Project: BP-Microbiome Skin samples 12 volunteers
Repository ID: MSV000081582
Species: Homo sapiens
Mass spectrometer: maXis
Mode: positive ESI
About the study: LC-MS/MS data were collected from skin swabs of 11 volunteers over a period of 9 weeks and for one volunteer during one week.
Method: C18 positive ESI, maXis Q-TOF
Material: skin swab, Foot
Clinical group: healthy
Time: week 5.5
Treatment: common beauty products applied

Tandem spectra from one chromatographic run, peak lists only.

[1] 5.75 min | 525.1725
{93.0813 226, 113.1004 264, 118.0692 277, 121.0427 217, 165.0948 332, 171.1025 289, 211.1271 255, 215.0242 251, 220.0673 264, 273.1086 277, 302.0753 255, 307.1895 260, 334.0876 238, 431.2542 294, 522.1641 234, 523.3504 251, 523.4960 268, 525.1743 1000}

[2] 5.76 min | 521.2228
{149.0606 333, 150.0639 387, 165.1586 375, 184.0746 1000, 228.9732 351, 230.0785 542, 243.1591 387, 250.2656 298, 258.9375 315, 267.1557 315, 277.1512 298, 282.9229 363, 357.2284 298, 401.2260 363, 461.2124 357, 464.8270 339, 504.3348 405, 519.3560 512}

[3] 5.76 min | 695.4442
{137.1343 441, 162.8192 329, 169.1371 382, 175.1278 376, 242.0753 335, 263.2389 435, 291.1710 353, 355.2846 1000, 366.9803 323, 382.2275 335, 401.1623 323, 479.7355 553, 520.2036 376, 626.4355 382, 661.4263 329, 693.3827 447, 693.4418 382, 695.4360 435}

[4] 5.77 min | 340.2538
{91.0556 876, 92.9912 821, 95.0827 493, 99.1158 507, 107.0829 726, 159.1192 739, 168.0916 753, 193.0867 1000, 263.8807 507, 264.2166 698, 279.1204 808, 294.0069 904, 313.2221 767, 325.2482 575, 331.1906 575, 338.2316 602, 338.3413 726, 340.2509 507}

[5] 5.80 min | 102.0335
{79.0194 669, 82.9873 146, 88.0272 1000, 97.0271 801, 97.0957 46}

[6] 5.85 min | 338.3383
{135.1164 429, 173.1314 957, 178.0972 600, 193.9523 457, 254.1169 829, 258.2181 300, 293.2132 1000, 294.9279 800, 299.1643 657, 303.3029 600, 305.1788 214, 319.2849 486, 321.3057 786, 323.2007 857, 336.3113 414}

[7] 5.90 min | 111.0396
{88.0197 898, 99.0169 1000, 100.0124 435, 102.0365 1000}

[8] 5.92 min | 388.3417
{89.0578 271, 117.0970 200, 165.1254 229, 185.0941 205, 215.0562 181, 228.1887 219, 245.2279 248, 263.2320 176, 269.2448 1000, 270.2539 367, 294.1160 267, 313.2080 190, 345.2470 209, 349.1809 195, 366.7023 190, 369.2611 243, 372.2391 233, 388.3369 219}

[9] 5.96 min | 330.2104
{75.0675 646, 97.0977 723, 139.1109 631, 149.0613 938, 181.1185 554, 229.1659 1000, 238.2277 754, 268.2552 584, 273.2106 800, 282.3048 631, 294.2049 631, 310.1339 708, 313.1683 692, 313.2070 385, 328.2490 492}

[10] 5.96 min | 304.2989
{91.0519 859, 111.1178 1000, 111.1387 1000, 113.0629 875, 125.0649 703, 166.9699 640, 211.1474 796, 217.0550 422, 235.0626 578, 243.1220 718, 245.0414 875, 245.1814 812, 285.2820 547}

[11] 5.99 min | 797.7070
{91.0480 484, 184.0732 453, 277.0751 333, 285.1542 522, 296.2940 1000, 298.3004 553, 302.2377 333, 389.3573 522, 470.3163 409, 476.2802 415, 529.3250 340, 542.0143 340, 566.8588 352, 767.4487 421, 778.4027 415, 780.4285 346, 794.5645 377, 797.7178 403}

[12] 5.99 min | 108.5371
{98.5108 1000, 105.0158 402}

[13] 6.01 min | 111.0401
{79.0510 312, 88.0234 262, 96.0076 1000}

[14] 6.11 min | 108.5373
{87.0043 1000, 96.0077 884, 98.8864 275, 99.9647 348}

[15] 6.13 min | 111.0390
{87.0062 1000, 88.0215 842, 97.0095 724, 97.0271 737}

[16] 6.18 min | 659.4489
{149.1350 513, 157.0915 639, 187.1144 437, 209.0869 437, 227.2000 958, 231.1803 445, 241.1636 504, 255.1701 462, 265.1674 563, 293.2165 546, 395.3106 546, 435.3215 471, 449.7529 454, 550.2833 588, 561.3901 1000, 625.4092 529, 634.6867 538, 643.4410 462}

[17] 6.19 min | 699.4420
{143.0729 166, 171.1102 169, 195.1307 152, 208.0964 175, 209.1501 195, 265.1804 172, 293.1757 163, 293.9898 175, 306.1694 163, 447.2901 226, 472.7853 183, 493.3221 224, 511.3228 169, 525.2164 149, 535.8945 186, 681.4169 201, 697.4380 244, 699.4416 1000}

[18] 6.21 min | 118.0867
{99.4049 278, 118.0866 1000}

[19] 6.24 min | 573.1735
{111.0422 210, 123.0763 176, 134.1130 217, 153.0863 183, 166.1205 180, 222.2133 210, 227.1627 207, 227.2076 197, 237.1087 220, 243.1171 183, 294.2624 200, 297.9774 244, 365.1337 186, 431.3363 190, 488.2675 193, 535.9494 169, 570.3757 169, 573.1719 1000}

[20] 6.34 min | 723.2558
{121.0776 176, 133.0883 176, 149.1447 164, 164.1153 155, 199.1246 203, 344.2429 167, 365.1385 403, 366.1433 161, 377.2416 143, 381.1077 1000, 382.1092 292, 383.1124 152, 383.1917 149, 566.3237 155, 688.4142 146, 707.2877 170, 708.5412 158, 721.5862 152}

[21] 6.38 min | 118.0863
{95.6845 464, 118.0879 1000}

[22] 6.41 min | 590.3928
{105.0626 563, 133.0860 1000, 221.0798 536, 221.1360 682, 235.1324 527, 255.0812 536, 261.0754 818, 321.2459 600, 384.2315 545, 396.7704 618, 424.2480 591, 437.6931 664, 471.1225 618, 476.1584 518, 486.1483 618, 569.6450 591, 584.7078 791, 587.3547 636}

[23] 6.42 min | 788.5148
{130.9914 321, 131.0756 306, 133.0840 1000, 144.0782 321, 146.0943 287, 177.1132 340, 207.1025 268, 214.1825 282, 250.1712 268, 276.2154 311, 278.2112 297, 337.1139 397, 383.7408 321, 467.2860 282, 504.3883 311, 750.4605 311, 771.5073 282, 788.5165 976}

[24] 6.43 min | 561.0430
{85.1031 382, 89.0597 309, 168.0375 323, 171.1181 323, 190.1451 343, 221.1391 382, 271.2556 294, 283.1789 284, 305.8634 338, 482.4038 1000, 483.4070 328, 496.8092 358, 503.2816 299, 514.3214 338, 526.3745 294, 535.5403 338, 555.7017 363, 561.0380 309}

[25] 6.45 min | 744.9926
{113.0560 397, 124.0774 464, 133.0850 516, 147.0779 397, 155.0951 431, 163.1236 404, 222.1482 384, 233.0733 397, 243.1527 371, 247.2043 596, 377.2340 464, 398.2766 424, 410.2191 371, 447.2901 384, 699.5006 391, 735.9861 1000, 742.6225 437, 744.9869 510}

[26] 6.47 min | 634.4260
{89.0620 492, 119.0844 338, 127.1475 323, 169.1965 313, 177.1121 920, 209.1185 308, 247.2054 458, 298.1663 383, 343.2736 318, 451.2271 328, 546.8426 368, 553.3842 378, 562.8422 318, 611.1552 323, 625.9158 433, 625.9556 368, 626.4042 408, 634.4315 1000}

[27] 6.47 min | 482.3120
{121.0798 41, 124.0818 45, 153.0938 39, 167.1050 40, 175.1540 44, 177.1778 42, 181.1049 40, 195.1112 48, 246.0972 53, 280.9534 44, 283.2627 1000, 283.3033 60, 284.2677 166, 355.2171 51, 402.3562 43, 424.6576 55, 447.3826 41, 482.3178 332}

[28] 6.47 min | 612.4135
{85.1049 446, 102.0686 414, 109.0278 516, 133.0861 745, 134.0901 630, 165.0890 414, 177.1094 465, 247.2104 548, 267.0613 420, 449.2514 458, 531.3875 644, 532.4025 732, 533.3462 465, 603.9037 1000, 604.4095 688, 604.8906 497, 605.4138 439, 612.4135 885}

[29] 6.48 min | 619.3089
{87.0470 169, 114.0686 160, 123.0785 155, 133.0837 141, 182.9663 132, 195.0585 151, 219.8785 134, 220.1734 144, 297.0826 139, 306.1589 144, 439.3375 132, 499.3655 132, 504.2972 153, 525.2711 139, 616.3954 129, 617.3967 158, 617.4341 146, 619.3096 1000}

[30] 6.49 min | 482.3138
{101.0668 137, 124.0840 143, 151.0151 143, 221.1482 176, 241.1420 126, 283.2627 1000, 283.3174 154, 287.9201 121, 313.2888 137, 317.2386 132, 375.1904 123, 392.7417 167, 429.3158 132, 456.7275 126, 462.3271 260, 472.3271 159, 480.2273 137, 482.3177 546}

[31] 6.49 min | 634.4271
{89.0597 396, 93.0697 363, 126.1029 385, 133.0868 682, 177.1080 500, 277.1444 357, 307.1273 363, 311.1987 374, 351.7114 423, 374.7708 445, 407.3333 357, 497.2566 357, 534.2986 352, 539.4114 456, 540.5108 368, 556.4395 868, 578.1169 385, 634.4294 1000}

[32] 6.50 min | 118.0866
{117.6397 23, 118.0862 1000, 118.1073 278}

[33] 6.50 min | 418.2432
{115.0900 333, 130.0941 418, 159.0286 525, 160.0357 294, 169.0141 796, 187.0235 831, 187.0519 322, 197.0096 333, 216.0270 373, 247.0898 299, 271.0830 864, 299.1438 531, 324.2522 294, 345.1526 356, 394.1297 373, 401.2135 1000, 416.3747 644, 418.2447 339}

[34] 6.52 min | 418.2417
{125.0985 213, 144.9934 217, 148.0760 228, 149.0266 221, 163.0068 254, 233.0307 224, 287.9943 210, 297.2781 1000, 298.2833 265, 309.1855 213, 313.1656 213, 318.1846 243, 358.1379 210, 365.1353 213, 383.2072 412, 384.2976 221, 410.8030 217, 416.3727 695}

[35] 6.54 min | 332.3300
{91.0556 153, 108.9406 169, 114.0897 135, 121.1037 190, 149.0257 132, 149.0567 153, 149.1373 151, 163.0905 171, 203.1760 143, 220.9496 195, 240.2662 203, 289.8628 138, 308.6752 156, 311.0618 148, 313.1162 153, 321.6868 192, 329.6617 132, 332.3254 1000}

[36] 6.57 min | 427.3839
{174.9381 22, 309.2760 49, 314.6833 21, 315.7033 20, 324.2661 20, 324.3264 1000, 325.3278 245, 326.3332 28, 327.2764 21, 380.3790 21, 421.5044 20, 427.3871 210}

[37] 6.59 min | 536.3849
{113.1326 517, 123.1181 500, 124.0839 558, 128.1491 508, 133.0843 942, 135.1162 467, 168.1120 475, 227.1300 525, 268.7073 533, 281.2530 458, 321.7615 467, 365.7773 600, 409.2729 567, 436.7739 1000, 437.2768 583, 449.3735 533, 528.3776 475, 529.3743 517}

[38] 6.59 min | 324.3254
{117.9567 131, 123.1137 72, 188.9651 115, 199.7926 149, 207.1766 117, 217.1893 77, 247.2458 95, 251.2000 104, 251.2536 117, 264.2712 144, 265.2707 135, 271.2027 79, 284.0001 99, 306.2733 97, 307.2141 81, 310.0422 122, 322.2324 90, 324.3245 1000}

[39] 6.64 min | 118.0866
{118.0518 275, 118.0878 1000}

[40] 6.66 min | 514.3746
{99.1198 664, 107.0731 699, 113.1342 558, 133.0851 788, 137.0900 558, 177.1090 522, 186.1151 628, 221.1390 620, 243.1496 1000, 245.1313 611, 271.2668 805, 333.3067 593, 365.2874 513, 406.2479 566, 495.3788 938, 506.3703 929, 512.4219 646, 514.3779 646}

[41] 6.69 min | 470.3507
{102.0705 500, 133.0859 747, 177.1069 1000, 197.0988 458, 221.1359 937, 243.1526 493, 251.0490 423, 276.1490 430, 285.2110 430, 333.3102 662, 362.2200 451, 370.7292 408, 370.8249 430, 429.3527 430, 451.3689 556, 461.8291 408, 462.3359 500, 468.3840 479}

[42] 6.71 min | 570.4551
{77.0367 192, 127.1519 230, 131.0731 224, 133.0860 311, 165.1125 198, 168.1121 241, 195.0972 238, 202.1091 186, 232.1242 192, 233.1247 189, 331.1794 195, 331.8961 201, 355.2206 186, 371.2212 314, 403.3188 177, 405.1733 215, 553.4370 206, 570.4542 1000}

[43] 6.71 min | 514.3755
{102.0685 891, 133.0826 964, 147.1195 1000, 164.1025 646, 169.1033 673, 221.1418 700, 222.1480 573, 232.1302 618, 276.7605 582, 301.2255 618, 315.1704 591, 320.7569 664, 324.2376 673, 399.6661 655, 406.2625 854, 414.7553 573, 505.8654 582, 506.3594 900}

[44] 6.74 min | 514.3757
{89.0626 457, 127.1475 884, 133.0856 638, 144.0805 486, 173.0791 442, 177.1158 471, 195.1251 674, 227.2077 464, 283.2170 442, 342.7618 478, 406.2578 551, 414.7693 435, 481.3650 616, 497.8553 435, 506.3664 1000, 508.3470 442, 508.8401 457, 512.4084 602}

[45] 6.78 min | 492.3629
{89.0627 551, 91.0745 500, 141.1628 525, 143.1490 627, 177.1131 1000, 211.1010 746, 217.1309 500, 221.1373 881, 226.8962 500, 232.1371 687, 254.1422 695, 297.2744 644, 316.6935 856, 326.2419 576, 384.2406 864, 384.7344 669, 486.3348 542, 492.3614 712}

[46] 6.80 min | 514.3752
{89.0610 263, 107.0874 214, 124.0802 395, 133.0859 1000, 133.1089 217, 177.1141 278, 183.1384 214, 188.0996 391, 240.1612 235, 265.1706 235, 271.3045 223, 291.1674 208, 406.7546 239, 414.7587 300, 415.2632 232, 505.8684 554, 506.3572 269, 506.8656 269}

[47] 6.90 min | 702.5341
{87.0453 52, 89.0627 49, 97.1073 60, 102.0644 54, 113.1332 65, 124.0772 49, 127.1464 51, 131.0706 50, 133.0864 103, 177.1105 98, 184.0783 55, 263.0962 52, 315.2922 50, 504.3146 72, 619.4458 67, 620.4467 50, 685.4999 87, 702.5342 1000}

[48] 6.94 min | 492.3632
{148.1171 638, 165.0921 509, 199.1262 681, 229.1385 483, 230.1567 483, 246.2031 629, 252.1495 491, 287.1818 483, 295.6861 483, 342.7696 621, 357.2694 483, 393.2618 491, 395.2216 1000, 395.7256 509, 473.4034 483, 483.8361 483, 484.3490 543, 492.3664 785}

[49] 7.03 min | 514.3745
{89.0599 551, 128.1244 509, 167.1058 491, 171.1101 577, 177.1142 500, 186.1340 543, 221.1350 1000, 253.1385 534, 261.1813 500, 298.1765 543, 305.2551 534, 347.7149 517, 362.9278 509, 384.7498 491, 406.2545 844, 406.7556 509, 479.3410 543, 511.3991 664}

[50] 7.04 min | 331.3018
{77.0053 353, 89.0240 478, 95.0865 412, 111.0484 331, 117.0754 559, 125.0980 316, 149.0572 471, 171.0113 323, 265.0638 338, 281.1932 309, 283.2671 323, 311.2232 338, 313.2007 485, 313.3028 316, 314.2359 323, 316.2336 331, 329.2793 390, 331.3012 1000}

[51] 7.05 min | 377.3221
{85.0994 308, 89.0602 359, 114.0876 292, 150.0954 256, 155.9304 220, 158.9962 302, 172.1153 282, 175.9256 277, 188.1556 292, 195.1290 1000, 206.9393 241, 225.1805 210, 337.3070 267, 337.9316 205, 342.2502 292, 361.3314 313, 375.3062 390, 377.3208 543}

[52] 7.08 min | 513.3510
{107.8643 264, 141.1107 301, 158.9661 228, 159.1140 236, 199.1301 228, 205.1529 248, 213.0520 281, 247.0553 228, 261.1073 236, 311.2934 1000, 312.2937 370, 397.2613 423, 435.3253 244, 439.2663 268, 454.3342 305, 511.2506 276, 511.2866 240, 511.3559 683}

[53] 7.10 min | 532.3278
{89.0634 258, 102.0926 267, 109.0963 290, 211.0923 323, 230.1356 295, 241.1265 304, 311.2956 475, 327.2228 336, 395.3185 277, 397.2021 272, 401.2217 253, 423.3067 300, 439.3373 290, 490.8011 267, 496.3438 258, 529.3453 433, 530.3546 313, 532.3264 1000}

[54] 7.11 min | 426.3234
{107.9676 495, 125.0380 784, 143.0705 732, 151.0981 680, 156.9948 495, 177.1142 1000, 181.1985 598, 188.0973 485, 203.9731 598, 257.1937 629, 290.1743 516, 311.2884 752, 324.3264 619, 329.6908 526, 337.8623 670, 351.2603 711, 359.2373 485, 408.0597 516}

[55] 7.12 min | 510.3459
{85.0994 179, 127.1139 233, 160.8314 285, 177.1143 213, 209.1488 176, 215.1401 176, 226.1572 182, 233.0703 187, 301.0395 219, 311.2939 1000, 327.0971 170, 337.0992 170, 413.3323 245, 430.3929 202, 470.3980 196, 493.3016 239, 495.2860 193, 510.3439 709}

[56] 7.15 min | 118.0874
{118.0871 1000, 118.1274 154}

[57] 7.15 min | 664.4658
{99.0446 87, 134.9986 76, 187.0084 75, 240.1675 79, 248.2129 91, 255.2352 80, 261.1653 72, 277.2040 97, 327.0683 74, 355.2845 75, 392.2101 79, 525.2983 76, 542.6018 82, 580.3081 79, 630.3021 75, 647.4527 74, 661.5101 142, 664.4669 1000}

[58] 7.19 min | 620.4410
{90.0568 148, 98.0993 146, 127.1476 170, 133.0815 238, 147.0836 134, 163.0653 144, 270.9839 141, 283.2675 129, 312.1922 137, 314.8991 132, 347.2520 177, 353.1409 162, 359.2602 177, 487.2363 129, 540.0075 144, 559.3019 144, 618.3920 221, 620.4393 1000}

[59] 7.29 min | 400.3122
{113.1322 165, 153.1185 169, 223.1955 191, 259.1200 191, 273.1120 169, 283.2775 188, 297.3056 268, 300.8432 217, 358.1835 305, 360.3878 188, 364.6915 173, 368.2077 239, 372.2240 224, 382.2315 232, 383.1610 191, 383.8540 176, 398.3120 180, 400.3138 1000}

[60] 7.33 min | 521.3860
{89.0595 904, 133.0873 545, 155.1012 365, 166.0923 382, 177.1126 618, 198.2239 365, 221.1358 719, 232.1304 393, 265.1613 629, 377.1606 506, 393.2534 455, 414.7601 646, 415.7578 393, 417.2370 646, 504.3568 433, 512.8643 1000, 513.8683 494, 515.3333 612}

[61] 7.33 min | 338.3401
{81.0322 344, 83.0923 478, 97.0702 306, 97.1026 293, 98.1090 433, 114.0941 427, 117.0195 248, 123.1204 433, 191.1743 210, 206.1965 261, 211.1674 338, 267.9489 146, 295.6896 338, 303.3112 414, 320.2447 287, 321.3276 325, 322.3220 427, 338.3392 1000}

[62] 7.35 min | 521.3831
{123.1182 854, 125.0313 695, 133.0851 963, 177.1130 854, 203.0769 756, 213.1450 708, 265.1641 792, 279.9179 659, 283.1835 708, 300.0674 829, 381.3959 708, 394.3111 708, 414.7568 659, 507.4955 732, 508.0107 708, 512.8611 768, 512.9128 939, 521.3799 1000}

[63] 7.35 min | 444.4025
{141.1580 133, 160.1413 125, 175.0119 123, 175.0356 109, 211.1529 102, 231.0775 109, 291.0181 107, 311.2950 1000, 312.2981 295, 315.2375 113, 325.3098 113, 348.3008 123, 349.2995 137, 355.2172 158, 360.1383 107, 391.8203 104, 405.2855 109, 444.4031 529}

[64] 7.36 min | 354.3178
{95.0846 349, 113.0623 269, 113.0855 344, 117.0722 258, 127.0937 355, 147.1147 333, 149.1301 403, 201.1664 468, 253.1575 414, 281.2265 258, 313.2964 328, 322.3255 296, 331.1831 258, 331.2951 516, 336.3184 280, 338.3423 1000, 338.7288 355, 354.3200 317}

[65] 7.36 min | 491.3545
{85.1030 1000, 89.0634 864, 127.1116 818, 129.0712 818, 147.1147 818, 177.1090 864, 254.1516 773, 285.0230 939, 293.2096 909, 339.2302 849, 372.1698 727, 384.2313 758, 392.1981 727, 393.2500 742, 401.8391 864, 439.3039 727, 468.1755 788, 471.2388 879}

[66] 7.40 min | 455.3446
{117.0920 624, 127.1475 633, 133.0864 973, 155.1916 743, 193.0507 550, 239.1488 578, 261.0015 569, 263.1383 550, 294.1908 596, 304.7031 670, 340.2110 596, 348.7217 890, 349.1956 761, 349.7195 569, 435.3878 642, 446.8270 615, 449.3159 1000, 453.2919 578}

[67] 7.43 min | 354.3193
{80.9481 390, 93.0697 516, 117.0732 773, 152.1531 383, 153.1060 461, 154.9911 430, 217.0361 476, 220.0376 390, 225.0463 375, 228.1405 578, 290.2623 383, 311.1916 500, 313.2887 453, 328.2304 406, 331.1723 469, 331.3051 1000, 333.3121 531, 338.3411 719}

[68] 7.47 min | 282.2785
{83.0886 301, 97.0994 434, 101.0467 347, 114.1003 352, 125.0957 326, 129.1253 306, 131.9736 296, 135.1139 281, 139.1504 322, 141.0540 271, 141.1224 265, 149.1251 260, 154.1333 291, 166.1638 326, 208.8078 337, 247.2417 296, 265.2743 260, 282.2749 1000}

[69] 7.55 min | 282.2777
{83.0851 310, 94.0755 298, 97.1022 427, 98.1031 278, 114.0919 271, 125.1320 298, 133.1002 267, 135.1164 314, 147.1196 388, 185.1590 471, 219.2216 271, 227.2467 263, 237.2068 267, 243.2311 706, 245.2265 369, 263.2338 514, 265.2527 388, 282.2749 1000}

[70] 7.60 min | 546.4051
{99.1158 323, 127.1431 293, 177.0852 341, 191.1936 445, 219.1657 323, 251.1279 451, 323.8478 409, 356.3195 372, 436.7787 402, 449.3879 610, 459.2462 311, 466.4073 311, 483.3648 341, 505.3425 335, 526.9810 299, 529.3887 378, 529.4756 427, 546.4023 1000}

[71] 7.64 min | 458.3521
{96.0933 473, 123.1160 445, 129.0509 427, 207.1053 664, 215.0240 455, 230.0090 382, 230.8842 418, 289.2033 582, 295.2181 564, 299.2692 527, 313.2737 518, 324.2951 382, 339.3311 555, 357.2995 500, 395.2790 473, 425.3460 409, 441.3690 455, 458.3529 1000}

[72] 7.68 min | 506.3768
{81.0681 425, 89.0578 433, 109.1027 485, 187.1526 470, 211.1994 440, 271.0854 440, 287.1720 448, 295.6933 560, 337.2491 455, 342.1992 470, 343.2076 560, 368.7725 507, 384.2357 1000, 385.1910 485, 394.2445 507, 395.2182 463, 409.2456 470, 498.3600 567}

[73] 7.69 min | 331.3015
{95.0169 354, 133.1021 354, 136.0702 447, 147.0836 319, 149.0592 624, 153.1677 312, 185.0293 418, 225.1928 227, 249.1913 404, 251.1817 503, 259.0720 284, 283.2072 362, 292.2236 397, 297.2644 333, 314.2962 404, 329.1860 326, 329.2353 347, 331.2996 1000}

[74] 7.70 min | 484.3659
{86.1055 450, 89.0616 479, 117.0906 543, 127.1498 414, 133.0854 700, 169.0596 521, 177.1434 514, 188.1002 507, 191.1855 414, 210.1202 450, 220.0231 414, 282.2245 436, 362.2313 707, 370.7404 493, 371.7387 571, 373.2153 1000, 475.8575 836, 481.3513 529}
